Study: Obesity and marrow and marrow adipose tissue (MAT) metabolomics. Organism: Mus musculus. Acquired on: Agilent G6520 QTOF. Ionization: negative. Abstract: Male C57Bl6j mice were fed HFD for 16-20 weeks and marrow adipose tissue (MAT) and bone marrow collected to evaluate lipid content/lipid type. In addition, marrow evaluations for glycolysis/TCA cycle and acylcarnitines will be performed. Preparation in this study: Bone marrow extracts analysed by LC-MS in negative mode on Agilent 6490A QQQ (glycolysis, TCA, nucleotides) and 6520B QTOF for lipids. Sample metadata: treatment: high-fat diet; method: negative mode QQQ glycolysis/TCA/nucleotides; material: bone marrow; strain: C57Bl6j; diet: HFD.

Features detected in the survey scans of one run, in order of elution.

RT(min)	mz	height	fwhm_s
2.01	87.009	1.3e3	20
2.01	405.227	1.3e3	11
2.03	570.469	4.8e3	19
2.03	435.253	3.8e3	13
2.03	297.051	3.1e3	15
2.03	557.321	2.8e3	30
2.03	343.186	1.7e3	12
2.03	399.206	1.7e3	17
2.03	394.271	1.6e3	13
2.03	533.318	1.5e3	9
2.03	473.260	1.5e3	7
2.03	438.278	1.5e3	7
2.03	568.386	1.5e3	11
2.03	463.285	1.4e3	7
2.03	401.229	1.3e3	10
2.03	313.162	1.3e3	7
2.03	269.246	1.3e3	11
2.03	451.224	1.3e3	9
2.03	678.555	1.2e3	10
2.05	578.324	6.1e3	7
2.05	409.235	3.6e3	9
2.05	205.160	3.5e3	14
2.05	392.264	2.5e3	15
2.05	163.066	2.4e3	11
2.05	185.083	2.2e3	15
2.05	273.137	2.1e3	14
2.05	387.205	1.8e3	18
2.05	528.299	1.8e3	15
2.05	207.073	1.8e3	14
2.05	222.099	1.6e3	17
2.05	552.330	1.5e3	13
2.06	113.061	5.2e3	15
2.06	239.063	4.0e3	18
2.06	292.074	2.9e3	12
2.06	656.570	2.4e3	5
2.06	267.119	2.3e3	12
2.06	269.141	1.8e3	16
2.06	385.198	1.8e3	14
2.06	429.217	1.7e3	5
2.06	513.266	1.7e3	7
2.06	181.075	1.5e3	13
2.06	146.028	1.4e3	6
2.06	169.088	1.3e3	9
2.06	297.130	1.3e3	9
2.08	155.072	5.3e3	16
2.08	313.098	2.9e3	7
2.08	317.165	2.9e3	9
2.08	301.162	2.4e3	7
2.08	471.238	2.0e3	10
2.08	116.072	1.8e3	14
2.08	331.171	1.8e3	15
2.08	136.042	1.8e3	9
2.08	359.197	1.6e3	17
2.08	316.120	1.3e3	11
2.10	242.085	6.2e3	11
2.10	134.049	5.8e3	9
2.10	301.108	4.0e3	11
2.10	585.343	3.6e3	9
2.10	175.045	3.5e3	11
2.10	151.067	1.8e3	11
2.10	211.101	1.7e3	14
2.10	170.029	1.4e3	7
2.10	112.049	1.3e3	5
2.11	108.997	5.8e3	12
2.11	123.012	3.2e3	11
2.11	296.087	1.5e3	10
2.13	577.346	3.8e3	30
2.13	832.588	2.2e3	9
2.13	451.213	2.0e3	13
2.13	599.320	1.6e3	20
2.15	397.175	3.7e3	10
2.15	467.212	3.2e3	15
2.15	439.205	3.0e3	4
2.15	481.223	2.1e3	14
2.15	339.143	2.0e3	7
2.15	497.237	2.0e3	12
2.15	569.285	1.6e3	10
2.15	848.606	1.5e3	7
2.15	209.068	1.3e3	12
2.16	421.166	3.7e3	10
2.16	455.211	3.7e3	11
2.16	395.174	2.8e3	12
2.16	453.213	2.7e3	14
2.16	260.074	2.1e3	17
2.16	499.234	1.8e3	11
2.16	509.251	1.6e3	33
2.16	495.242	1.6e3	12
2.16	539.258	1.6e3	13
2.18	413.194	3.8e3	11
2.18	381.161	2.9e3	6
2.18	409.171	2.8e3	9
2.18	325.140	2.6e3	6
2.18	525.254	2.6e3	14
2.18	441.201	2.5e3	13
2.18	868.565	2.2e3	8
2.18	261.057	1.9e3	9
2.18	309.116	1.8e3	12
2.18	119.036	1.8e3	26
2.18	515.256	1.6e3	10
2.18	543.270	1.4e3	7
